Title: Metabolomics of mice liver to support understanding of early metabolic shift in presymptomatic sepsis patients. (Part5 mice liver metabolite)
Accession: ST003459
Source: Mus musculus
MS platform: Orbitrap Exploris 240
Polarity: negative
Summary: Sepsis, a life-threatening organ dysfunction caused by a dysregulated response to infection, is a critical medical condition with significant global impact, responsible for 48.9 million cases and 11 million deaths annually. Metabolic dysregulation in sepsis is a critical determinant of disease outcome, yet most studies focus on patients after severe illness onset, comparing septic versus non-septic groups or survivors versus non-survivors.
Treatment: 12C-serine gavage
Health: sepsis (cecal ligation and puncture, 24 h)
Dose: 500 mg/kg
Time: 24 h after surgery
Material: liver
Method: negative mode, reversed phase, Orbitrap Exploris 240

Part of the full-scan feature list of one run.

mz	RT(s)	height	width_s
437.218	416	4.7e4	4
274.166	417	1.8e5	3
747.354	417	1.1e5	3
529.250	417	1.1e5	3
729.435	417	1.1e5	3
547.239	417	9.5e4	3
403.220	417	8.7e4	3
451.234	417	8.2e4	3
689.318	417	7.0e4	3
860.487	417	6.6e4	3
563.234	417	6.2e4	3
469.223	417	6.0e4	3
415.256	417	5.8e4	3
924.429	417	4.9e4	3
512.238	417	4.2e4	3
331.207	417	4.1e4	5
384.175	417	1.6e5	3
433.246	417	1.5e5	3
406.199	417	1.1e5	3
333.178	417	1.1e5	3
270.182	417	7.8e4	3
444.197	417	7.0e4	5
876.464	417	6.7e4	2
806.949	417	6.4e4	3
377.070	417	6.4e4	3
511.238	417	6.3e4	3
465.236	417	4.2e4	3
202.108	418	1.7e5	3
888.005	418	1.3e5	3
715.400	418	1.0e5	3
653.801	418	8.6e4	3
316.187	418	8.2e4	3
306.159	418	7.6e4	3
201.113	418	6.4e4	3
444.225	418	5.5e4	3
225.161	418	5.0e4	3
429.236	418	1.8e5	3
459.283	418	1.6e5	3
378.203	418	1.6e5	3
471.202	418	1.3e5	3
245.096	418	1.2e5	3
372.214	418	1.2e5	6
392.168	418	1.1e5	3
433.192	418	8.9e4	3
362.209	418	6.5e4	3
494.155	418	6.3e4	3
380.162	418	5.1e4	3
497.334	418	5.0e4	3
487.306	418	4.9e4	3
565.321	418	4.4e4	5
243.026	418	4.1e4	3
344.219	419	2.8e5	3
527.270	419	2.2e5	3
558.315	419	1.8e5	3
549.218	419	1.6e5	3
626.302	419	1.6e5	3
449.255	419	1.4e5	3
548.287	419	1.4e5	3
435.225	419	1.4e5	3
364.188	419	9.9e4	6
512.309	419	9.6e4	3
575.305	419	9.3e4	3
476.273	419	8.7e4	3
458.212	419	8.5e4	3
513.305	419	8.3e4	3
462.186	419	7.8e4	3
481.230	419	7.3e4	3
236.093	419	6.7e4	3
498.221	419	6.7e4	4
571.292	419	5.6e4	3
391.199	419	5.4e4	5
763.940	419	5.2e4	3
873.467	419	4.3e4	3
413.277	420	1.5e5	4
318.192	420	1.3e5	3
334.177	420	1.2e5	3
540.304	420	9.6e4	3
405.235	420	7.0e4	3
213.113	420	5.3e4	3
456.233	420	2.7e5	3
172.098	420	2.4e5	3
127.076	420	1.4e5	3
726.405	420	9.7e4	3
199.043	420	9.7e4	3
378.217	420	9.2e4	3
103.040	420	9.0e4	3
196.025	420	6.9e4	3
359.202	420	6.6e4	3
163.040	420	5.1e4	3
752.336	420	4.8e4	3
598.308	420	4.7e4	3
590.244	420	3.9e4	3
415.235	421	2.7e5	3
244.985	421	2.2e5	5
468.283	421	1.5e5	3
180.989	421	1.3e5	4
529.228	421	8.0e4	3
429.272	421	7.1e4	3
111.082	421	6.7e4	3
500.309	421	6.4e4	3
